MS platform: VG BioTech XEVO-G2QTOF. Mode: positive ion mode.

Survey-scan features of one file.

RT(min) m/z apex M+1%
12.36 289.141 7.0e2 -
12.36 354.403 4.2e2 -
12.36 104.108 4.3e2 -
12.36 124.083 4.1e2 -
12.37 354.412 7.2e2 -
12.37 142.121 5.7e2 -
12.38 234.962 6.1e2 -
12.38 171.146 4.9e2 -
12.38 236.145 4.5e2 19
12.39 242.284 3.7e2 -
12.39 254.152 3.8e2 -
12.40 349.178 4.8e2 -
12.40 234.965 6.1e2 -
12.40 351.193 4.3e2 -
12.40 367.184 4.0e2 40
12.40 254.157 3.6e2 -
12.41 124.087 5.2e2 -
12.42 104.105 6.0e2 -
12.42 236.143 3.8e2 -
12.42 251.183 3.6e2 -
12.42 207.159 4.2e2 -
12.42 236.965 4.7e2 -
12.43 289.141 6.2e2 -
12.43 367.188 4.3e2 -
12.43 242.287 3.6e2 -
12.44 365.172 4.5e2 -
12.45 351.189 3.7e2 -
12.45 366.378 3.6e2 -
12.45 254.154 5.2e2 -
12.46 234.963 5.6e2 -
12.46 335.204 4.1e2 -
12.48 349.177 5.7e2 -
12.49 289.139 6.4e2 -
12.49 207.158 4.6e2 -
12.49 124.087 5.1e2 -
12.49 335.199 5.4e2 -
12.49 557.084 5.9e2 -
12.49 560.098 4.2e2 -
12.49 537.169 3.8e2 -
12.49 289.143 7.1e2 -
12.50 536.168 6.6e2 -
12.51 236.143 3.8e2 -
12.51 236.961 5.6e2 -
12.52 536.163 5.6e2 -
12.53 354.409 6.1e2 -
12.53 207.161 3.6e2 -
12.53 171.150 3.7e2 -
12.53 289.145 5.3e2 -
12.54 351.195 3.9e2 -
12.54 367.182 3.8e2 -
12.54 354.405 5.3e2 -
12.54 558.086 4.5e2 -
12.55 104.108 5.1e2 -
12.55 349.182 4.9e2 -
12.55 354.409 5.2e2 -
12.55 236.964 4.7e2 -
12.55 335.198 4.8e2 -
12.56 142.125 6.0e2 -
12.56 557.090 6.7e2 -
12.57 558.101 6.0e2 -
12.57 559.081 3.7e2 -
12.57 142.122 6.1e2 -
12.57 354.413 5.1e2 -
12.57 236.961 4.2e2 -
12.57 557.098 7.3e2 -
12.57 234.966 5.3e2 -
12.57 236.139 3.5e2 -
12.58 171.149 5.0e2 -
12.58 367.190 3.6e2 24
12.58 254.152 4.7e2 -
12.58 242.285 4.1e2 -
12.59 130.159 9.3e2 -
12.59 349.181 4.9e2 -
12.59 335.199 4.7e2 -
12.59 171.149 5.0e2 -
12.59 182.189 4.4e2 -
12.61 351.193 4.8e2 -
12.61 236.964 6.0e2 -
12.61 349.179 4.5e2 -
12.62 254.155 6.7e2 -
12.62 557.092 4.1e2 -
12.63 236.143 6.2e2 -
12.63 234.964 5.1e2 -
12.64 182.189 3.5e2 -
12.64 112.087 6.7e2 -
12.65 349.180 4.9e2 -
12.65 254.157 4.1e2 -
12.66 236.966 4.7e2 -
12.66 349.180 4.6e2 -
12.66 335.197 4.2e2 -
12.67 124.084 3.9e2 -
12.69 234.963 5.7e2 -
12.70 236.962 5.8e2 -
12.70 245.116 1.0e3 -
12.71 171.150 3.9e2 -
12.71 182.985 5.0e2 -
12.71 353.208 3.5e2 -
12.71 128.107 8.2e2 -
12.71 367.192 3.8e2 -
12.73 112.087 3.6e2 -
12.74 335.198 5.0e2 -
12.74 171.147 4.1e2 21
12.74 254.153 4.5e2 -
12.75 349.184 5.4e2 -
12.76 351.198 4.7e2 -
12.76 234.964 5.1e2 -
12.76 124.087 7.0e2 -
12.76 367.184 3.9e2 -
12.76 351.192 3.9e2 -
12.77 363.150 3.9e2 -
12.77 391.044 7.2e2 -
12.77 144.987 8.5e2 -
12.77 284.910 8.1e2 -
12.77 153.032 6.3e2 -
12.77 392.039 5.1e2 -
12.77 485.104 4.2e2 -
12.77 382.930 6.7e2 -
12.77 251.139 5.7e2 -
12.77 321.100 4.5e2 -
12.77 355.935 4.4e2 -
12.77 633.127 4.3e2 -
12.77 226.012 4.3e2 -
12.77 453.215 4.0e2 -
12.77 487.205 3.7e2 -
12.78 183.962 5.9e2 -
12.78 411.101 5.8e2 -
12.78 158.118 5.4e2 -
12.78 138.055 4.6e2 -
12.78 323.073 4.5e2 -
12.78 136.063 4.0e2 -
12.78 118.084 4.0e2 -
12.78 249.044 3.7e2 -
12.78 109.521 9.4e2 -
12.78 335.075 5.6e2 -
12.78 89.506 5.0e2 -
12.78 438.045 5.0e2 -
12.78 132.138 3.5e2 -
12.78 353.088 7.0e2 -
12.78 449.109 6.7e2 -
12.78 127.038 6.0e2 -
12.78 181.988 1.0e3 -
12.78 137.963 6.7e2 -
12.78 399.045 6.1e2 -
12.78 130.048 5.8e2 -
12.78 145.049 4.3e2 -
12.78 203.565 7.9e2 -
12.78 447.046 6.9e2 -
12.78 337.273 4.9e2 -
12.78 304.894 4.6e2 -
12.78 221.537 4.3e2 -
12.78 648.214 4.1e2 36
12.78 89.007 3.9e2 -
12.79 313.906 9.3e2 -
12.79 220.538 8.1e2 -
12.79 343.926 6.7e2 -
12.79 236.992 5.1e2 -
12.79 153.036 5.0e2 -
12.79 85.029 4.3e2 -
12.79 200.025 6.3e2 -
12.79 94.546 4.8e2 -
12.79 201.022 3.6e2 -
12.79 302.898 9.8e2 -
12.79 160.025 8.1e2 -
12.79 132.531 7.9e2 -
12.79 130.050 9.1e2 -
12.79 110.008 7.3e2 -
12.79 143.980 7.1e2 -
12.79 153.960 7.0e2 -
12.79 137.966 6.2e2 -
12.79 152.035 5.9e2 -
12.79 282.997 5.0e2 -
12.79 257.941 4.3e2 -
12.79 154.965 1.0e3 14
12.79 497.259 9.1e2 54
12.79 332.912 5.4e2 -
12.79 295.883 4.2e2 -
12.79 100.510 3.8e2 -
12.79 343.929 3.7e2 -
12.79 659.362 3.7e2 -
12.80 293.885 1.0e3 -
12.80 92.503 6.7e2 -
12.80 343.923 5.1e2 -
12.80 498.258 5.0e2 63
12.80 91.007 9.4e2 -
12.80 98.961 4.8e2 -
12.80 353.087 4.2e2 -
12.80 190.979 5.3e2 -
12.80 180.006 5.2e2 -
12.80 182.022 5.1e2 -
12.80 160.984 4.7e2 -
12.80 114.016 9.9e2 -
12.80 154.967 9.9e2 -
12.80 289.982 7.6e2 -
12.80 99.969 5.4e2 -
12.80 201.977 9.0e2 -
12.80 176.953 7.9e2 -
12.81 141.958 6.0e2 -
12.81 203.974 4.9e2 -
12.81 113.518 4.0e2 -
12.81 125.987 3.7e2 -
